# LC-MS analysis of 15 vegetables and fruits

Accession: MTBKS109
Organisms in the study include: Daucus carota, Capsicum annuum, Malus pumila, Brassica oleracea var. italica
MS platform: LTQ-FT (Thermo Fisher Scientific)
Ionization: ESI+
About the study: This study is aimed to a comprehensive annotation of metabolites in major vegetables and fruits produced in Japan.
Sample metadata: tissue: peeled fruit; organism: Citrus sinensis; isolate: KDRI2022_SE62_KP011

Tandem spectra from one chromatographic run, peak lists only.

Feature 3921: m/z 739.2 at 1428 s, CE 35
284.8 Th, 1000; 342.8 Th, 209; 365.3 Th, 894; 368.5 Th, 690; 386.3 Th, 234; 417.1 Th, 741; 449.2 Th, 575; 474.8 Th, 234; 560.0 Th, 352; 571.7 Th, 660; 599.8 Th, 499; 607.3 Th, 672; 607.9 Th, 686; 704.4 Th, 688

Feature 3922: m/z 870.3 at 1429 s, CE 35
255.0 Th, 139; 265.0 Th, 83; 284.9 Th, 794; 287.0 Th, 117; 322.9 Th, 706; 323.9 Th, 44; 325.0 Th, 383; 342.6 Th, 172; 362.9 Th, 54; 397.2 Th, 93; 401.0 Th, 48; 416.9 Th, 1000; 418.6 Th, 113; 436.8 Th, 81; 454.4 Th, 271; 455.3 Th, 104; 457.1 Th, 238; 474.2 Th, 147; 474.9 Th, 683; 549.0 Th, 68; 551.1 Th, 59; 553.1 Th, 59; 586.2 Th, 45; 587.2 Th, 53; 589.1 Th, 137; 606.8 Th, 957; 700.2 Th, 62; 718.1 Th, 69; 738.1 Th, 223; 738.9 Th, 493

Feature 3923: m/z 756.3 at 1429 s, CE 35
276.3 Th, 45; 289.2 Th, 189; 355.2 Th, 90; 374.0 Th, 104; 416.6 Th, 268; 454.4 Th, 125; 455.0 Th, 228; 478.2 Th, 213; 492.4 Th, 269; 522.4 Th, 224; 534.0 Th, 74; 569.8 Th, 119; 587.1 Th, 234; 593.5 Th, 156; 606.8 Th, 484; 626.1 Th, 224; 719.9 Th, 532; 738.7 Th, 1000

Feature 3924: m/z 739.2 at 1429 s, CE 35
286.8 Th, 921; 375.1 Th, 449; 474.9 Th, 626; 475.7 Th, 1000; 497.4 Th, 854; 628.3 Th, 608; 695.5 Th, 396

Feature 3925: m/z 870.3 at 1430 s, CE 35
255.0 Th, 120; 284.9 Th, 631; 322.8 Th, 232; 325.1 Th, 169; 342.6 Th, 95; 363.1 Th, 44; 401.0 Th, 60; 416.8 Th, 622; 417.7 Th, 118; 418.9 Th, 93; 420.1 Th, 44; 454.8 Th, 173; 457.1 Th, 279; 474.9 Th, 473; 549.0 Th, 50; 586.9 Th, 94; 588.3 Th, 44; 589.1 Th, 41; 606.9 Th, 1000; 718.2 Th, 76; 738.4 Th, 78; 739.1 Th, 120

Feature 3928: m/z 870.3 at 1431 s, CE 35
255.1 Th, 105; 272.9 Th, 43; 285.0 Th, 575; 286.0 Th, 71; 286.9 Th, 66; 322.9 Th, 386; 324.0 Th, 70; 325.1 Th, 205; 342.5 Th, 78; 343.2 Th, 57; 363.0 Th, 49; 416.8 Th, 652; 417.6 Th, 115; 418.9 Th, 93; 420.0 Th, 70; 454.9 Th, 421; 457.0 Th, 264; 474.9 Th, 544; 550.7 Th, 44; 588.1 Th, 44; 589.2 Th, 186; 606.7 Th, 1000; 607.4 Th, 121; 608.0 Th, 47; 718.1 Th, 107; 719.2 Th, 44; 739.0 Th, 158; 739.7 Th, 56; 779.1 Th, 47

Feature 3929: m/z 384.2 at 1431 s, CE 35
131.9 Th, 1000

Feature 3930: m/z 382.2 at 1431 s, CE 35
131.9 Th, 1000

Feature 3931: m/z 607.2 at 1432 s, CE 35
229.1 Th, 66; 265.2 Th, 120; 282.1 Th, 197; 283.2 Th, 75; 284.8 Th, 355; 303.1 Th, 94; 304.0 Th, 190; 304.9 Th, 78; 306.8 Th, 121; 309.4 Th, 76; 323.0 Th, 178; 325.1 Th, 195; 414.8 Th, 76; 417.2 Th, 51; 420.6 Th, 142; 427.0 Th, 1000; 474.8 Th, 542; 487.2 Th, 49; 491.8 Th, 166; 542.7 Th, 87; 572.6 Th, 144; 578.7 Th, 479; 588.4 Th, 143; 589.2 Th, 101

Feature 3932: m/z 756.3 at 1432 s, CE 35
371.3 Th, 146; 415.0 Th, 239; 461.3 Th, 320; 565.4 Th, 347; 576.9 Th, 710; 596.1 Th, 632; 607.5 Th, 280; 625.3 Th, 1000; 741.7 Th, 832

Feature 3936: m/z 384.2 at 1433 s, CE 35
132.0 Th, 1000

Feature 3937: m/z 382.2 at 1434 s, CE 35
132.0 Th, 1000

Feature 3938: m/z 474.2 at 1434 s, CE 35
145.0 Th, 70; 150.1 Th, 45; 162.8 Th, 65; 244.3 Th, 74; 279.7 Th, 82; 293.6 Th, 152; 294.2 Th, 123; 311.8 Th, 299; 325.0 Th, 147; 342.4 Th, 65; 456.2 Th, 1000; 464.8 Th, 70; 466.6 Th, 85

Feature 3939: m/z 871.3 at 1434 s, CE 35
255.1 Th, 202; 264.7 Th, 161; 284.3 Th, 604; 285.1 Th, 979; 286.0 Th, 241; 322.9 Th, 517; 324.0 Th, 443; 325.1 Th, 733; 326.0 Th, 90; 343.0 Th, 286; 363.4 Th, 121; 416.8 Th, 589; 417.8 Th, 189; 418.9 Th, 112; 433.8 Th, 256; 455.2 Th, 278; 455.9 Th, 126; 457.1 Th, 676; 475.0 Th, 818; 475.9 Th, 425; 549.9 Th, 67; 550.5 Th, 79; 551.3 Th, 82; 567.4 Th, 113; 587.7 Th, 87; 589.8 Th, 348; 606.9 Th, 559; 607.9 Th, 1000; 699.6 Th, 60; 701.3 Th, 217; 704.1 Th, 69; 718.1 Th, 103; 719.4 Th, 76; 739.6 Th, 308; 835.3 Th, 249; 852.3 Th, 133

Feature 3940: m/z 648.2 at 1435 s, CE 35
192.9 Th, 66; 294.2 Th, 60; 301.0 Th, 79; 319.1 Th, 260; 337.0 Th, 749; 463.0 Th, 48; 468.4 Th, 142; 481.0 Th, 41; 486.0 Th, 1000; 629.9 Th, 56

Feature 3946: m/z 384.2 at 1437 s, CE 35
131.9 Th, 1000

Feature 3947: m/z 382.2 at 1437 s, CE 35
132.0 Th, 1000

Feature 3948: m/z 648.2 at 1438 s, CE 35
192.9 Th, 69; 294.2 Th, 65; 301.0 Th, 85; 319.0 Th, 275; 337.0 Th, 583; 445.0 Th, 60; 463.1 Th, 42; 468.1 Th, 44; 481.1 Th, 58; 486.1 Th, 1000; 630.2 Th, 51

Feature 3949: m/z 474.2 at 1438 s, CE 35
145.0 Th, 55; 193.0 Th, 53; 211.2 Th, 122; 247.1 Th, 61; 258.3 Th, 48; 276.9 Th, 89; 288.9 Th, 198; 293.9 Th, 330; 294.6 Th, 93; 309.2 Th, 48; 311.8 Th, 496; 312.5 Th, 52; 323.1 Th, 51; 324.8 Th, 224; 340.3 Th, 61; 342.4 Th, 55; 348.1 Th, 58; 394.2 Th, 90; 407.0 Th, 66; 437.2 Th, 279; 439.6 Th, 110; 456.3 Th, 1000; 457.5 Th, 81; 462.8 Th, 73

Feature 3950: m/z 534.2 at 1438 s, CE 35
193.0 Th, 129; 301.0 Th, 57; 318.4 Th, 47; 319.0 Th, 216; 336.5 Th, 231; 337.1 Th, 1000; 354.6 Th, 111; 372.1 Th, 119; 444.6 Th, 65; 462.9 Th, 109; 481.1 Th, 171; 489.8 Th, 50; 498.9 Th, 320

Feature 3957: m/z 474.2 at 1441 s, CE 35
145.1 Th, 60; 146.7 Th, 42; 162.7 Th, 97; 177.2 Th, 81; 204.1 Th, 42; 205.0 Th, 47; 211.0 Th, 41; 288.8 Th, 90; 294.1 Th, 691; 307.2 Th, 114; 309.4 Th, 54; 311.9 Th, 638; 324.9 Th, 387; 338.7 Th, 83; 341.4 Th, 61; 343.1 Th, 49; 420.9 Th, 78; 428.2 Th, 42; 429.1 Th, 64; 438.1 Th, 110; 454.9 Th, 44; 456.2 Th, 1000; 457.4 Th, 71; 464.5 Th, 79

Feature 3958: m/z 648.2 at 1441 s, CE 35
192.8 Th, 136; 294.1 Th, 74; 301.1 Th, 52; 318.4 Th, 84; 319.1 Th, 234; 337.0 Th, 646; 433.1 Th, 44; 445.1 Th, 112; 462.9 Th, 96; 468.2 Th, 58; 481.1 Th, 73; 486.1 Th, 1000; 498.9 Th, 60; 630.2 Th, 52

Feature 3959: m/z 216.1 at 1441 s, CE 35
126.0 Th, 266; 198.1 Th, 1000

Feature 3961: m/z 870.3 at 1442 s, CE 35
255.2 Th, 125; 256.0 Th, 59; 265.0 Th, 326; 285.0 Th, 458; 322.9 Th, 1000; 323.9 Th, 214; 325.2 Th, 368; 362.8 Th, 226; 376.7 Th, 125; 379.0 Th, 139; 397.0 Th, 433; 400.8 Th, 562; 401.6 Th, 198; 402.7 Th, 339; 405.1 Th, 149; 417.0 Th, 436; 419.1 Th, 735; 439.3 Th, 89; 455.5 Th, 511; 456.9 Th, 232; 474.5 Th, 96; 475.2 Th, 799; 532.4 Th, 214; 567.1 Th, 119; 583.0 Th, 57; 587.0 Th, 179; 587.9 Th, 618; 589.0 Th, 559; 606.5 Th, 732; 660.1 Th, 42; 721.2 Th, 155; 737.1 Th, 72; 739.0 Th, 294; 741.2 Th, 327; 852.5 Th, 72

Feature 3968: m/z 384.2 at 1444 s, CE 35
131.9 Th, 1000; 133.0 Th, 564; 175.1 Th, 127; 277.0 Th, 101; 295.0 Th, 267; 298.3 Th, 122; 325.1 Th, 226; 334.3 Th, 52; 348.8 Th, 171; 349.6 Th, 50; 367.1 Th, 832; 368.2 Th, 57

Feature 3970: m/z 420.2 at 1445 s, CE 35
132.0 Th, 1000; 162.0 Th, 60; 179.0 Th, 370; 220.0 Th, 122; 258.1 Th, 81; 267.4 Th, 41; 271.1 Th, 61; 273.1 Th, 122; 288.3 Th, 104; 289.1 Th, 569; 291.1 Th, 358; 308.1 Th, 577; 340.2 Th, 50; 345.2 Th, 133; 375.3 Th, 48; 384.2 Th, 71; 402.2 Th, 401; 408.8 Th, 51

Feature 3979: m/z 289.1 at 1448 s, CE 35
125.9 Th, 44; 126.9 Th, 550; 150.9 Th, 284; 167.0 Th, 79; 169.0 Th, 257; 175.0 Th, 42; 193.0 Th, 307; 222.9 Th, 82; 235.0 Th, 196; 252.9 Th, 1000; 270.4 Th, 189; 271.1 Th, 698

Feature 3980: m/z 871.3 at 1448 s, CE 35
260.2 Th, 183; 264.5 Th, 127; 266.7 Th, 88; 285.0 Th, 1000; 323.5 Th, 761; 324.3 Th, 224; 343.0 Th, 347; 352.4 Th, 64; 375.6 Th, 107; 399.0 Th, 509; 417.0 Th, 429; 454.0 Th, 260; 456.3 Th, 196; 457.5 Th, 665; 506.1 Th, 347; 511.2 Th, 147; 529.3 Th, 280; 554.1 Th, 128; 567.4 Th, 243; 587.9 Th, 301; 588.8 Th, 635; 607.5 Th, 639; 690.4 Th, 150; 790.1 Th, 250; 802.7 Th, 683; 835.1 Th, 356; 853.1 Th, 375

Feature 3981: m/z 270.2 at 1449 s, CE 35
126.1 Th, 44; 139.9 Th, 74; 155.0 Th, 51; 212.0 Th, 48; 222.2 Th, 76; 224.2 Th, 53; 226.1 Th, 59; 228.3 Th, 55; 234.2 Th, 102; 242.1 Th, 77; 252.2 Th, 1000; 253.0 Th, 856

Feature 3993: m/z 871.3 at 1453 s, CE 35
323.1 Th, 382; 404.6 Th, 220; 417.2 Th, 95; 428.0 Th, 166; 439.4 Th, 511; 456.9 Th, 642; 488.0 Th, 708; 497.2 Th, 301; 607.1 Th, 309; 660.4 Th, 182; 690.1 Th, 560; 699.7 Th, 515; 720.4 Th, 137; 721.1 Th, 110; 734.7 Th, 182; 786.7 Th, 1000; 852.5 Th, 458; 853.3 Th, 704
